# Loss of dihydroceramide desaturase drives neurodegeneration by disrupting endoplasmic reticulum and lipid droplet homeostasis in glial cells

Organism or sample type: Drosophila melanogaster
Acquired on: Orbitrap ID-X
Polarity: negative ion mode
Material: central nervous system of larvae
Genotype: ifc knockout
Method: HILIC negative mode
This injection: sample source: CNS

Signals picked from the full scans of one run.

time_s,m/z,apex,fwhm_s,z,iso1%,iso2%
374,141.030,3.6e3,11,-,-,-
374,259.017,3.4e3,25,-,-,-
374,270.932,3.3e3,9,-,-,-
374,110.025,2.9e3,15,-,-,-
374,84.009,2.8e3,14,-,-,-
374,94.993,2.1e3,40,-,-,-
376,83.025,2.6e4,25,-,-,-
376,171.004,2.2e4,11,1,22,-
376,157.052,1.3e4,20,-,-,-
376,112.052,7.3e3,31,-,-,-
376,105.936,7.1e3,18,-,-,-
376,116.934,6.8e3,38,-,-,-
376,132.020,6.4e3,25,-,-,-
376,75.009,5.6e3,20,-,-,-
376,91.040,5.3e3,11,-,-,-
376,94.013,4.7e3,22,-,-,-
376,106.041,4.7e3,11,-,-,-
376,94.979,4.1e3,13,-,-,-
376,155.046,4.0e3,25,-,-,-
376,129.056,3.4e3,24,-,-,-
376,167.036,3.4e3,22,-,-,-
376,171.103,3.3e3,25,-,-,-
376,162.982,3.3e3,29,-,-,-
376,158.036,3.2e3,16,-,-,-
376,164.072,3.2e3,20,-,-,-
376,156.057,3.0e3,18,-,-,-
376,87.003,2.6e3,22,-,-,-
376,115.076,2.4e3,79,-,-,-
376,160.015,2.2e3,24,-,-,-
376,432.108,2.1e3,11,-,-,-
377,270.813,2.5e4,18,-,-,-
377,439.086,2.3e4,11,1,8,-
377,363.091,2.2e4,11,1,12,-
377,601.140,1.7e4,12,1,26,-
377,496.179,1.6e4,12,1,22,-
377,387.115,1.4e4,9,-,-,-
377,173.495,1.4e4,11,-,-,-
377,134.047,1.3e4,51,-,-,-
377,168.989,1.2e4,12,-,-,-
377,145.014,1.2e4,7,-,-,-
